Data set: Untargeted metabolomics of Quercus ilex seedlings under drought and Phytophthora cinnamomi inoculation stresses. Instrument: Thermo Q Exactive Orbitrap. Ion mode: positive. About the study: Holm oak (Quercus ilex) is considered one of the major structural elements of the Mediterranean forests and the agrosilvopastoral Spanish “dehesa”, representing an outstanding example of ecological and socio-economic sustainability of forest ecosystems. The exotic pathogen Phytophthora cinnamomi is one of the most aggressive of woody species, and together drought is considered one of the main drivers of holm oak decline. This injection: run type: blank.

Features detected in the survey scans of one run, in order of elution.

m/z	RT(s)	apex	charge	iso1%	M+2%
306.2480	567	2.3e5	-	-	-
183.0621	567	2.1e5	-	-	-
291.1927	567	3.5e5	-	-	-
413.0673	567	2.3e5	-	-	-
171.0986	567	2.1e5	-	-	-
381.1800	568	1.3e6	1	26	-
344.1851	568	1.3e6	1	23	-
372.2163	568	1.2e6	1	27	-
358.2005	568	1.0e6	1	25	-
403.1121	568	3.8e5	-	-	-
386.2320	568	3.7e5	-	-	-
397.0952	568	1.3e6	1	23	-
330.1696	568	5.3e5	-	-	-
267.1714	568	5.5e5	-	-	-
229.1405	568	2.4e5	-	-	-
315.1568	568	4.8e5	-	-	-
349.2703	569	4.7e5	-	-	-
133.0379	569	3.3e5	-	-	-
153.1271	569	2.2e5	-	-	-
683.3178	569	8.9e5	1	44	-
143.0699	569	3.1e5	-	-	-
225.1846	569	2.4e5	-	-	-
211.1689	569	2.4e5	-	-	-
263.0797	569	2.3e5	-	-	-
259.1899	569	2.0e6	1	14	-
337.2344	569	1.1e6	-	-	-
332.2793	569	4.3e5	-	-	-
366.2272	569	4.1e5	-	-	-
243.1353	569	3.5e5	-	-	-
315.2518	569	3.4e5	-	-	-
153.0543	569	2.7e5	-	-	-
341.2663	569	2.7e5	-	-	-
573.3572	569	2.4e5	-	-	-
168.0258	569	2.3e5	-	-	-
350.2535	570	1.3e6	-	-	-
242.2836	570	1.0e6	-	-	-
354.2262	570	7.5e5	-	-	-
559.3230	570	7.2e5	-	-	-
340.2113	570	6.7e5	-	-	-
595.2654	570	5.6e5	-	-	-
217.1431	570	3.4e5	-	-	-
298.6851	570	3.4e5	-	-	-
303.6263	570	2.7e5	-	-	-
284.2662	570	2.7e5	-	-	-
228.2318	570	2.5e5	-	-	-
304.8938	570	2.5e5	-	-	-
379.0830	570	2.1e6	1	19	35
288.2530	570	2.0e6	1	17	-
410.1015	570	1.7e6	1	19	-
352.2477	570	1.5e6	1	21	-
588.3863	570	8.8e5	1	33	-
195.0651	570	8.5e5	-	-	-
437.1148	570	7.7e5	-	-	-
381.1214	570	6.5e5	-	-	-
387.0770	570	6.1e5	-	-	-
237.1114	570	5.5e5	-	-	-
431.0982	570	4.0e5	-	-	-
574.3367	570	3.9e5	-	-	-
383.0786	570	3.3e5	-	-	-
110.0360	570	3.1e5	-	-	-
72.4585	570	2.8e5	-	-	-
248.9371	570	2.7e5	-	-	-
83.0101	570	2.7e5	-	-	-
216.0850	570	2.6e5	-	-	-
127.0748	570	2.3e5	-	-	-
188.0914	570	2.2e5	-	-	-
347.1329	570	1.1e6	1	30	-
75.2840	570	1.1e6	-	-	-
379.1596	570	9.2e5	-	-	-
479.2604	570	8.7e5	1	25	-
285.1669	570	8.0e5	-	-	-
298.6336	570	5.8e5	-	-	-
396.1224	570	4.6e5	-	-	-
385.2917	570	2.4e5	-	-	-
109.0759	570	2.1e5	-	-	-
225.0905	571	1.3e6	-	-	-
113.0958	571	5.6e5	-	-	-
127.0344	571	3.5e5	-	-	-
407.2034	571	3.3e5	-	-	-
109.0645	571	2.8e5	-	-	-
183.0998	571	2.8e5	-	-	-
378.0861	571	2.7e5	-	-	-
189.0430	571	2.4e5	-	-	-
218.9938	571	2.3e5	-	-	-
177.1635	572	5.4e5	-	-	-
195.1740	572	4.1e5	-	-	-
116.1068	572	2.2e5	-	-	-
217.1557	572	4.9e5	-	-	-
128.9868	572	2.5e5	-	-	-
339.2498	572	8.4e5	1	20	-
410.3234	572	2.4e5	-	-	-
365.2289	573	4.2e5	-	-	-
153.0543	573	2.1e5	-	-	-
367.2449	574	2.9e5	-	-	-
307.1429	574	2.7e5	-	-	-
361.2214	574	5.7e5	-	-	-
214.2525	574	3.5e5	-	-	-
378.2479	574	2.7e5	-	-	-
204.9567	574	2.4e5	-	-	-
225.1836	574	2.3e5	-	-	-
325.2350	574	2.3e5	-	-	-
315.1950	574	5.4e5	-	-	-
295.1666	575	5.8e5	-	-	-
273.1844	575	4.4e5	-	-	-
337.1768	575	3.6e5	-	-	-
609.2812	575	3.5e5	-	-	-
98.9610	575	2.1e5	-	-	-
251.1848	575	2.3e5	-	-	-
293.1717	575	5.6e5	-	-	-
135.0802	575	2.7e5	-	-	-
291.1927	576	2.9e5	-	-	-
201.0062	576	2.4e5	-	-	-
311.1257	576	7.2e5	-	-	-
109.0630	576	2.3e5	-	-	-
293.2082	577	1.7e6	1	19	-
285.2420	577	9.5e5	1	19	-
271.2262	577	6.6e5	-	-	-
83.0101	577	2.5e5	-	-	-
130.0173	577	2.1e5	-	-	-
109.0758	577	2.2e5	-	-	-
349.2343	577	2.4e5	-	-	-
141.0498	577	2.3e5	-	-	-
237.1821	577	2.2e5	-	-	-
573.3572	578	3.5e5	-	-	-
255.1199	578	2.5e5	-	-	-
187.1325	578	2.3e5	-	-	-
181.0012	578	2.6e5	-	-	-
185.0778	578	2.6e5	-	-	-
247.1668	579	2.3e5	-	-	-
374.3258	579	7.2e5	-	-	-
212.1430	579	6.7e5	-	-	-
353.2658	579	2.9e5	-	-	-
167.1066	579	2.1e5	-	-	-
225.9993	579	2.3e5	-	-	-
135.0231	579	2.3e5	-	-	-
153.0906	580	2.4e5	-	-	-
109.0637	580	2.9e5	-	-	-
85.0646	580	2.4e5	-	-	-
201.0067	580	2.3e5	-	-	-
107.0370	580	2.2e5	-	-	-
235.1662	581	1.7e6	-	-	-
213.1846	581	5.6e5	-	-	-
535.2446	581	4.3e5	-	-	-
357.1463	581	2.8e5	-	-	-
135.0801	581	2.8e5	-	-	-
104.1067	581	2.3e5	-	-	-
339.2500	582	7.8e5	-	-	-
225.1818	582	4.9e5	-	-	-
127.0749	582	2.7e5	-	-	-
313.2733	582	3.0e5	-	-	-
299.2575	582	2.6e5	-	-	-
128.9868	582	2.3e5	-	-	-
418.8790	583	2.7e5	-	-	-
377.2655	583	5.6e5	-	-	-
345.2392	583	3.6e5	-	-	-
272.9442	583	2.1e5	-	-	-
255.2314	584	9.0e5	-	-	-
320.2556	584	3.2e5	-	-	-
365.2293	584	3.2e5	-	-	-
315.1925	584	1.6e6	1	17	-
573.3386	584	8.7e5	1	32	-
310.2368	584	7.9e5	-	-	-
121.1010	584	4.7e5	-	-	-
107.0490	584	2.8e5	-	-	-
231.1586	584	2.0e6	1	13	-
357.1577	584	1.2e6	-	-	-
139.1115	584	8.1e5	-	-	-
116.9813	584	7.4e5	-	-	-
341.2430	584	6.9e5	-	-	-
411.0929	584	5.7e5	-	-	-
363.1748	584	3.8e5	-	-	-
181.0017	584	3.8e5	-	-	-
217.1431	584	3.3e5	-	-	-
318.2631	584	2.8e5	-	-	-
259.1901	584	2.7e5	-	-	-
255.1927	584	2.5e5	-	-	-
225.9993	584	2.2e5	-	-	-
261.1829	584	2.2e5	-	-	-
268.0820	585	1.8e6	-	-	-
291.1925	585	5.6e5	-	-	-
302.2322	585	2.8e5	-	-	-
235.0095	585	2.5e5	-	-	-
94.0649	585	2.2e5	-	-	-
149.0057	585	9.9e5	-	-	-
293.1740	585	6.4e5	-	-	-
316.1597	585	3.7e5	-	-	-
247.2262	585	3.0e5	-	-	-
200.9734	585	2.5e5	-	-	-
259.0936	585	2.2e5	-	-	-
305.1304	585	2.9e5	-	-	-
297.2034	585	2.6e5	-	-	-
130.0174	585	2.4e5	-	-	-
272.9441	587	2.3e5	-	-	-
237.0739	587	2.5e5	-	-	-
228.2319	587	2.3e5	-	-	-
111.1166	588	1.3e6	-	-	-
287.2212	588	9.7e5	-	-	-
325.1770	588	4.6e5	-	-	-
371.2396	588	3.7e5	-	-	-
153.0538	588	2.2e5	-	-	-
